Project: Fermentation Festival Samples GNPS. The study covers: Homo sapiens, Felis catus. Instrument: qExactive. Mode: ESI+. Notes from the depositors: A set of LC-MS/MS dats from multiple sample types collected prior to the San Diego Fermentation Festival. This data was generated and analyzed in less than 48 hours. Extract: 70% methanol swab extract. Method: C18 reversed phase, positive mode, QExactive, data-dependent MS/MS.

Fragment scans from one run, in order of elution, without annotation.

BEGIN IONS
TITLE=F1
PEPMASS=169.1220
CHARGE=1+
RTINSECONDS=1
107.0858 100
109.0648 6
109.1013 28
123.0806 5
123.1167 17
133.1008 8
141.0541 6
151.1116 52
169.1219 15
END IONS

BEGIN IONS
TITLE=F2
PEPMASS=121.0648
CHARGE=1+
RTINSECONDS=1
103.0546 36
104.9673 3
105.0452 3
105.0700 68
119.0855 14
121.0649 100
END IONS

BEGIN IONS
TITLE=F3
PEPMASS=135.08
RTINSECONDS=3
105.0701 8
107.0495 20
107.0857 100
109.0648 5
119.0855 13
135.0802 27
END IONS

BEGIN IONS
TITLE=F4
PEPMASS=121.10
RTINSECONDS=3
103.0544 21
105.0701 54
111.0445 2
119.0857 3
121.1013 100
END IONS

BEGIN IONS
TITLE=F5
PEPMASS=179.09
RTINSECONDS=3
137.0821 100
161.0961 5
179.0920 13
END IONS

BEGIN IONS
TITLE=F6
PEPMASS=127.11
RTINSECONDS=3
109.0651 23
109.1014 100
127.1118 26
END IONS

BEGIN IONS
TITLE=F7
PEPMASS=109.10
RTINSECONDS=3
107.0497 3
107.0856 3
109.1014 100
END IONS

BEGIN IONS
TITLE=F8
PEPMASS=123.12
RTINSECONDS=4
105.0338 38
105.0704 3
123.1168 100
END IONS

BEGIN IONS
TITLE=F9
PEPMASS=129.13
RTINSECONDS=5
101.0600 33
111.0807 100
111.1172 10
END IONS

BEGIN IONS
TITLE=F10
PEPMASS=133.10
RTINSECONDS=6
105.0701 100
115.0544 7
131.0859 7
133.1011 76
END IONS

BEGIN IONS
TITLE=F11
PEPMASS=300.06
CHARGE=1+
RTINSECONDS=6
176.9247 3
217.0906 3
282.0515 12
284.0274 4
286.0290 4
300.0615 100
END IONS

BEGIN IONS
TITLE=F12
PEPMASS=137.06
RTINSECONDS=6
109.0651 91
109.1014 25
119.0492 8
134.1338 4
137.0596 100
END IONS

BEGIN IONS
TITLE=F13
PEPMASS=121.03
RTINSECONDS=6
103.0546 46
105.0447 7
105.0701 100
119.0856 17
121.0284 45
END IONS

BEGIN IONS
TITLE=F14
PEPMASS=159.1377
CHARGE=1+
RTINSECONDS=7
103.0755 51
117.0701 12
131.0490 7
131.0856 10
159.1377 100
END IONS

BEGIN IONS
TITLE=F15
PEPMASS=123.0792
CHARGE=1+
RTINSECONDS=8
105.0337 48
105.0450 12
123.0797 100
END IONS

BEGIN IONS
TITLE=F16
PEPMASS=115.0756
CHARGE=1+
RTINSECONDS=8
115.0391 11
115.0501 10
115.0754 100
115.0946 36
END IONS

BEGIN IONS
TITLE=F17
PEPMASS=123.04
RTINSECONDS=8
105.0339 100
105.0702 5
108.0572 11
END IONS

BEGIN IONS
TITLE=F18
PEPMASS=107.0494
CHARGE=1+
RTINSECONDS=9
105.0450 18
105.0701 49
107.0494 100
END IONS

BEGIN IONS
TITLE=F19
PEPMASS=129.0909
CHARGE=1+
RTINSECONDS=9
101.0604 12
111.0444 10
111.0806 100
111.1171 22
129.0908 64
END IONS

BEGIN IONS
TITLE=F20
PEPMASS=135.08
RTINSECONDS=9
105.0701 8
107.0494 19
107.0857 100
109.0648 4
119.0857 12
135.0802 27
END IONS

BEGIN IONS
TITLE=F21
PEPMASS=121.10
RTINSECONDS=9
103.0545 20
105.0449 4
105.0700 52
119.0855 4
121.1012 100
END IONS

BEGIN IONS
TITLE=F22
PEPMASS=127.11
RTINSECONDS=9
109.0650 28
109.1013 100
127.1117 30
END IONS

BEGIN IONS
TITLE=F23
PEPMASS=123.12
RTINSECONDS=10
105.0339 34
105.9570 3
108.0573 5
123.1169 100
END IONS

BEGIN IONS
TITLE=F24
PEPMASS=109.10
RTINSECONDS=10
107.0490 3
107.0858 4
109.1014 100
END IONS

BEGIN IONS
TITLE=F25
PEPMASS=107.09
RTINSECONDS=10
105.0452 44
105.0702 100
END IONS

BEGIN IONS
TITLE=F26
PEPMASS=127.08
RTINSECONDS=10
109.0650 25
109.1014 100
END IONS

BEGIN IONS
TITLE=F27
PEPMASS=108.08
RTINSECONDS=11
106.0734 5
108.0810 100
END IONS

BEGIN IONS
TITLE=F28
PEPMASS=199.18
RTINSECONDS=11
100.0759 60
107.0860 6
111.1169 100
181.1571 6
199.1806 84
END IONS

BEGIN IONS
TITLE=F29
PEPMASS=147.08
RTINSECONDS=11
101.0594 3
103.0547 5
105.0701 34
119.0857 47
129.0698 11
147.0803 100
END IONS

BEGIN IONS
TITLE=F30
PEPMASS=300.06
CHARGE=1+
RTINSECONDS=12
210.2565 3
257.8826 3
282.0494 10
286.0273 13
300.0619 100
END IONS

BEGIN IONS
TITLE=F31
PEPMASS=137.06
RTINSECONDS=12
109.0650 86
109.1012 31
119.0491 16
119.0859 5
137.0596 100
END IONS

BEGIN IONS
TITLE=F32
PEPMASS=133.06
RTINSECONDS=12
105.0701 100
115.0544 13
END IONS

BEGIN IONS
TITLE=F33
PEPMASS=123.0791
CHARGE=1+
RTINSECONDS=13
105.0336 44
105.0450 11
123.0796 100
END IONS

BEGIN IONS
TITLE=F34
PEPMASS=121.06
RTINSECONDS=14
103.0544 40
105.0452 8
105.0702 100
119.0860 8
END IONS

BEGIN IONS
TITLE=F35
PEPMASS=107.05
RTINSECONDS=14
105.0451 16
105.0701 45
107.0494 100
END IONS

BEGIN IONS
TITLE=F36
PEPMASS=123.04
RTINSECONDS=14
105.0336 100
105.0450 15
108.0573 7
END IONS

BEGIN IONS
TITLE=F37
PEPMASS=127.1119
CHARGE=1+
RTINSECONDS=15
109.0652 20
109.1014 100
127.1117 31
END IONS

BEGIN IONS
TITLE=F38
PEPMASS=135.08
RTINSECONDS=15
105.0701 12
107.0495 20
107.0858 100
109.0650 4
117.0701 4
119.0857 13
135.0803 22
END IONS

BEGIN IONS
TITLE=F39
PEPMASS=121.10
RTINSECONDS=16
103.0546 29
105.0702 58
119.0855 14
121.1013 100
END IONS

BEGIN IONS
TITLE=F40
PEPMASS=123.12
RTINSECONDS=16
105.0336 34
105.0450 4
108.0564 4
123.1169 100
END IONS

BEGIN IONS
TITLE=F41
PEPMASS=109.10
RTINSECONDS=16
107.0494 6
109.1014 100
END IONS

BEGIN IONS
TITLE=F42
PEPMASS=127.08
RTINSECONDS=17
109.0651 25
109.1014 100
END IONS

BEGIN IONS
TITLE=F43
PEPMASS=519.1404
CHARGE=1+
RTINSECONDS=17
149.0449 11
158.9751 5
167.0553 45
239.0949 7
276.8001 5
281.0512 10
299.0608 100
344.9757 20
359.0284 8
461.9305 5
END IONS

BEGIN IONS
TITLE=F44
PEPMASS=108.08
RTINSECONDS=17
104.0963 5
108.0810 100
END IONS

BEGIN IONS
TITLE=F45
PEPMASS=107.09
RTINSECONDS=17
105.0450 44
105.0703 100
END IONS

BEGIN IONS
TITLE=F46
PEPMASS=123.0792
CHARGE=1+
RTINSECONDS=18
104.9612 5
105.0338 43
105.0455 8
105.0706 6
112.9570 4
123.0798 100
END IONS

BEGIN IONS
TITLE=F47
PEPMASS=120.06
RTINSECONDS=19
105.0702 100
END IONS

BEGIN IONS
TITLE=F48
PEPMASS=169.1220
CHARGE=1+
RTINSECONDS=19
105.0702 5
107.0858 100
109.0650 6
109.1015 21
123.1169 16
133.1011 8
151.1117 35
169.1225 11
END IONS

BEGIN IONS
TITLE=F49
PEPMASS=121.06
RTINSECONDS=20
103.0545 36
105.0449 7
105.0701 100
119.0858 17
END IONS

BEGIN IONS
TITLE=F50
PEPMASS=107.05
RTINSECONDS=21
105.0449 14
105.0700 48
107.0493 100
END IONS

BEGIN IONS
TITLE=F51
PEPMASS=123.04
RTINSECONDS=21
105.0338 100
105.0449 13
108.0575 13
END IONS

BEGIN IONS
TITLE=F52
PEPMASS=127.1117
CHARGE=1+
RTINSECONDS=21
109.0650 27
109.1013 100
127.1120 30
END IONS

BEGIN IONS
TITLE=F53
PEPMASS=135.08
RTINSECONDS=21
105.0702 11
107.0494 20
107.0857 100
119.0856 12
135.0803 27
END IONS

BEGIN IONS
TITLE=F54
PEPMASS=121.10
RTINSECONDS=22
103.0543 20
105.0701 60
119.0856 5
121.1012 100
END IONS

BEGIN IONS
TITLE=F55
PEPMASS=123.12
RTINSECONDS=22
105.0337 38
105.0446 5
108.0573 6
123.1169 100
END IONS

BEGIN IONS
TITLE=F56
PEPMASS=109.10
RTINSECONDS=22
107.0496 7
107.0860 2
109.1014 100
END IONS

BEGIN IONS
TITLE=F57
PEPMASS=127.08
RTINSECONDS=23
109.0652 21
109.1014 100
END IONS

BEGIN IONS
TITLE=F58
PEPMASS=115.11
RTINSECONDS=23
115.0395 7
115.0500 12
115.0755 100
115.0949 37
END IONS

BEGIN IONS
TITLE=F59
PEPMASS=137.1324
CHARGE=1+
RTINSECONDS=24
109.0650 74
109.1015 23
119.0492 12
119.0855 3
137.1323 100
END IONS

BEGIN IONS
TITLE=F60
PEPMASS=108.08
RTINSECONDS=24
106.0735 8
108.0813 100
END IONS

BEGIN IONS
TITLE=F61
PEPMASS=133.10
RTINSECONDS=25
105.0701 100
133.1011 66
END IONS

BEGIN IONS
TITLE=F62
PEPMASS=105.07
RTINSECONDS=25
103.0545 16
105.0701 100
END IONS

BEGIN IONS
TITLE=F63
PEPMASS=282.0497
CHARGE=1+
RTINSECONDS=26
237.8449 15
267.9985 29
282.0493 100
END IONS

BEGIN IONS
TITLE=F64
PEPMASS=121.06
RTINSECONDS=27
103.0545 46
105.0448 4
105.0701 100
119.0856 16
END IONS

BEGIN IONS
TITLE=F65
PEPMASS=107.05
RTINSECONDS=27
105.0451 18
105.0701 49
107.0494 100
END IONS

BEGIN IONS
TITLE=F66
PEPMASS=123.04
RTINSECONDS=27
102.9902 6
105.0336 100
END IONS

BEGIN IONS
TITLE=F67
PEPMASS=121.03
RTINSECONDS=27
103.0547 38
105.0451 8
105.0701 100
119.0852 13
121.0282 39
END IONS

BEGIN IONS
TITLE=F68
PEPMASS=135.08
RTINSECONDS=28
105.0702 10
107.0494 15
107.0858 100
119.0858 11
135.0804 26
END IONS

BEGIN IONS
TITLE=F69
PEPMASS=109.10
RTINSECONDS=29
107.0495 3
107.0859 5
109.1014 100
END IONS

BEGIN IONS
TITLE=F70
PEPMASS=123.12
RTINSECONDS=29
105.0337 37
105.0451 5
108.0574 4
123.1168 100
END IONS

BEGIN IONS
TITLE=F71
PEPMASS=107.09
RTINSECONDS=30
105.0451 32
105.0702 100
END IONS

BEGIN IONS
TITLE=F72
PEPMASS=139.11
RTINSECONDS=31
111.0443 16
111.0807 7
121.0285 100
121.1010 33
139.1116 72
END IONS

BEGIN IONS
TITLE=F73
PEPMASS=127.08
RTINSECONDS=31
109.0650 25
109.1013 100
END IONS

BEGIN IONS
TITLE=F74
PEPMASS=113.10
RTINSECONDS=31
105.7172 5
113.0963 100
END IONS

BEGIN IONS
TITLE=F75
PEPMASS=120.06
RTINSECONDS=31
105.0704 100
END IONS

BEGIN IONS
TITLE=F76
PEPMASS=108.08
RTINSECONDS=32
102.9567 11
106.0731 11
108.0810 100
END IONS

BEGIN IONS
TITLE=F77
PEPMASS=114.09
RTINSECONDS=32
100.9436 7
108.9585 99
114.0915 100
END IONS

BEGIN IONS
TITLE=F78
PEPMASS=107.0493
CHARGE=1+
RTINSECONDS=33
105.0450 7
105.0702 100
107.0493 83
END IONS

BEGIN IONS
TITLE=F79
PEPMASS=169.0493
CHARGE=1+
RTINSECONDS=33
109.0286 29
109.0650 4
111.0077 5
123.0804 7
126.0311 17
141.0544 100
151.0752 5
154.0258 5
169.0492 70
END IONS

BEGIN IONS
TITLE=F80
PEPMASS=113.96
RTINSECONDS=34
108.9585 3
113.9638 100
END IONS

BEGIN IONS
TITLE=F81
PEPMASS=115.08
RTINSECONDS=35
114.9720 18
115.0394 3
115.0543 4
115.0755 100
115.0944 14
115.1232 2
END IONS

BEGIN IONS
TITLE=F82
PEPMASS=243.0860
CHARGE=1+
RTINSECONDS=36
123.0441 16
137.0594 17
140.0466 65
155.0700 100
165.0544 27
181.0493 82
193.0492 37
195.0646 22
207.0648 29
215.0588 22
END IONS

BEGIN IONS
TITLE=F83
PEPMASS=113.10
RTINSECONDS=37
113.0235 16
113.0599 10
113.0962 100
END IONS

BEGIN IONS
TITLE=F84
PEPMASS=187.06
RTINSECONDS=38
109.0284 5
123.0804 23
127.0389 40
141.0544 18
141.0907 5
151.0752 8
155.0336 100
163.9397 4
169.0493 5
187.0604 5
END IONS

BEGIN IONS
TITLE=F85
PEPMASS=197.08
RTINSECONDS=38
109.0651 16
125.0597 34
133.1011 16
137.0599 14
137.0963 18
151.0388 100
151.0749 22
179.0694 57
179.1060 29
197.0793 45
END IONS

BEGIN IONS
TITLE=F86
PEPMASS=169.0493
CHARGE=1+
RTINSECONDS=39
109.0286 31
109.0651 4
111.0077 6
111.0441 5
123.0805 6
126.0311 17
141.0544 100
151.0750 5
154.0258 6
169.0492 76
END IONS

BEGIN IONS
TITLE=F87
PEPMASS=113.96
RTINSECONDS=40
108.9585 14
113.9639 100
END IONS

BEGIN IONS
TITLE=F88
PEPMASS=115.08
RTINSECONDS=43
100.1076 100
END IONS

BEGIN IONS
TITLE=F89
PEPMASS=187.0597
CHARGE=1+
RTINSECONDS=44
109.0284 5
123.0804 26
127.0389 40
141.0543 19
141.0909 4
151.0752 8
155.0336 100
169.0491 4
169.0858 5
187.0604 5
END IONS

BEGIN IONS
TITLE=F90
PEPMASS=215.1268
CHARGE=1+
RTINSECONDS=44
109.0650 22
127.1117 52
133.1010 25
137.0958 29
151.0752 13
151.1108 33
155.1067 55
179.1065 51
197.1168 34
215.1250 100
END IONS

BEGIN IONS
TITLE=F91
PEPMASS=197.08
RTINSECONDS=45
109.1014 13
125.0597 34
133.1009 17
137.0959 22
151.0388 100
151.0746 17
151.1112 16
179.0700 53
179.1062 30
197.0796 36
END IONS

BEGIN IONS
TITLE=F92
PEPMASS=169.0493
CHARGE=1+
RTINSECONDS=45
109.0286 28
111.0076 6
111.0442 4
123.0805 5
126.0311 15
141.0544 100
154.0261 5
169.0492 74
END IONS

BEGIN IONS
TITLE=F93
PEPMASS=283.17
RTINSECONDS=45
123.0421 6
133.0858 90
177.1121 15
225.1093 13
265.1405 100
END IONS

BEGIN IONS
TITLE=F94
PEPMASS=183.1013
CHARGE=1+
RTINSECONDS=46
109.1013 17
113.9638 37
119.0857 21
123.0804 65
125.0597 100
137.0959 69
147.0802 27
155.1064 34
165.0908 92
183.1013 75
END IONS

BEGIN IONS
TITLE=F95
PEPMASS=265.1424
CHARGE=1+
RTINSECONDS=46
119.0857 31
135.0802 41
159.0801 33
175.0752 55
175.1115 35
187.1114 44
201.1272 33
203.1065 32
247.1321 31
265.1409 100
END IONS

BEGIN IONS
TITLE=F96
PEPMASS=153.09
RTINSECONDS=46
107.0857 41
109.1014 18
110.0362 11
111.0442 100
111.0805 17
125.0596 95
125.0961 11
135.0804 20
135.1167 14
153.0908 38
END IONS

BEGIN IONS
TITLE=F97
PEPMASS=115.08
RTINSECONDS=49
114.9710 28
115.0755 100
115.0949 23
END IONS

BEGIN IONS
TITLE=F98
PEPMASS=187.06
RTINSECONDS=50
109.0285 5
123.0805 11
127.0389 40
141.0544 19
155.0336 100
187.0599 6
END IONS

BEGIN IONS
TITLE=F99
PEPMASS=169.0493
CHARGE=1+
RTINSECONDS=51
109.0286 30
109.0648 5
111.0077 6
111.0442 5
126.0311 18
141.0544 100
154.0258 6
169.0492 77
END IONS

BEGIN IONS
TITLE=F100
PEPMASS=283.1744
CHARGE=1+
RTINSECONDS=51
123.0415 4
133.0858 100
177.1118 8
225.1087 9
265.1405 37
END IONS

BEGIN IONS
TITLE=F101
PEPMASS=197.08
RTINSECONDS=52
125.0597 29
133.1011 15
137.0959 13
151.0388 100
151.0747 13
151.1116 13
161.0961 12
179.0701 45
179.1059 29
197.0797 30
END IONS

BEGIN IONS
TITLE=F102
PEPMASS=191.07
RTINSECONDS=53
116.9662 25
139.9819 48
154.9688 6
167.9768 100
191.0679 11
END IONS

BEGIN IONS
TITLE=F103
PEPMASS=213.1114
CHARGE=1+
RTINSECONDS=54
107.0494 47
135.0803 100
140.0467 79
149.0962 49
153.0908 91
155.0701 85
163.0385 58
167.0703 53
195.1013 58
213.1100 78
END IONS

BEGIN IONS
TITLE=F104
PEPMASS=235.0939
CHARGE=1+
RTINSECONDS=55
113.9636 8
119.0851 2
131.9742 2
139.9814 5
179.1062 3
196.9040 2
214.9149 2
217.0392 2
224.8987 16
235.0938 100
END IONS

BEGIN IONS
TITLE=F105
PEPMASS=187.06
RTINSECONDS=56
109.0286 5
123.0804 9
127.0389 42
141.0544 17
155.0336 100
187.0599 5
END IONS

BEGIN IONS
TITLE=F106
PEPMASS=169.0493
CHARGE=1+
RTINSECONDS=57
109.0286 29
111.0079 5
126.0311 17
141.0544 100
154.0259 5
169.0493 72
END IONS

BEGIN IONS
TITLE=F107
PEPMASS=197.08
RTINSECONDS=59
109.0647 7
125.0597 30
133.1009 8
137.0957 11
151.0388 100
151.0746 9
151.1111 8
179.0700 46
179.1064 15
197.0801 23
END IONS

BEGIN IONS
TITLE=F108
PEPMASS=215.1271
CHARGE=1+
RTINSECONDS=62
107.0859 21
109.0652 17
109.1015 17
125.0962 18
127.1119 38
151.1115 23
155.1068 37
179.1062 24
197.1168 29
215.1253 100
END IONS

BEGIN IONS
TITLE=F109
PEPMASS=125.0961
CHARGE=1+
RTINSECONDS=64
105.0701 7
107.0857 59
109.0651 5
110.0363 5
111.0441 9
125.0961 100
END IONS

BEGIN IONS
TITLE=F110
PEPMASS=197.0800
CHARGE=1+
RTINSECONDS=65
125.0597 29
137.0959 5
151.0388 100
151.0747 7
151.1114 4
179.0700 42
179.1058 7
197.0803 20
END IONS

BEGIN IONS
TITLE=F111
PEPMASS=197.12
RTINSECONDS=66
125.0597 30
137.0958 5
151.0388 100
151.0744 7
179.0700 44
179.1054 6
END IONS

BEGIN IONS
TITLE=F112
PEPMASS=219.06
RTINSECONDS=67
172.9426 6
177.9323 5
194.9432 21
195.9431 100
203.1433 5
213.9527 10
219.0619 6
END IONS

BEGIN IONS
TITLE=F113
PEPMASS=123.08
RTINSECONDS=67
105.0338 11
105.0702 11
116.9665 10
117.9662 34
123.0805 100
END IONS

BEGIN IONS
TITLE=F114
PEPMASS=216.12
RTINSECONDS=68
135.0801 7
139.0753 7
153.0911 5
163.0752 11
181.0856 100
192.9480 15
198.1488 4
199.0962 17
END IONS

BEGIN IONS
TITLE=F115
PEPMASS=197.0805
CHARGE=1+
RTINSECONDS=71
125.0597 28
151.0388 100
151.0745 5
179.0700 43
197.0806 15
END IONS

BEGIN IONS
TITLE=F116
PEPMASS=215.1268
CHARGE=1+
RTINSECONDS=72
109.0649 12
127.1119 47
133.1012 18
137.0959 12
151.0757 7
151.1113 28
155.1063 42
179.1062 20
197.1168 23
215.1252 100
END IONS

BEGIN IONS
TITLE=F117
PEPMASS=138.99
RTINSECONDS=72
111.0805 12
115.9701 100
121.0285 10
121.0648 5
121.1012 5
END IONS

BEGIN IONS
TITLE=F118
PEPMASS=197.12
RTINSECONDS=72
125.0597 28
151.0388 100
151.0744 5
179.0700 42
END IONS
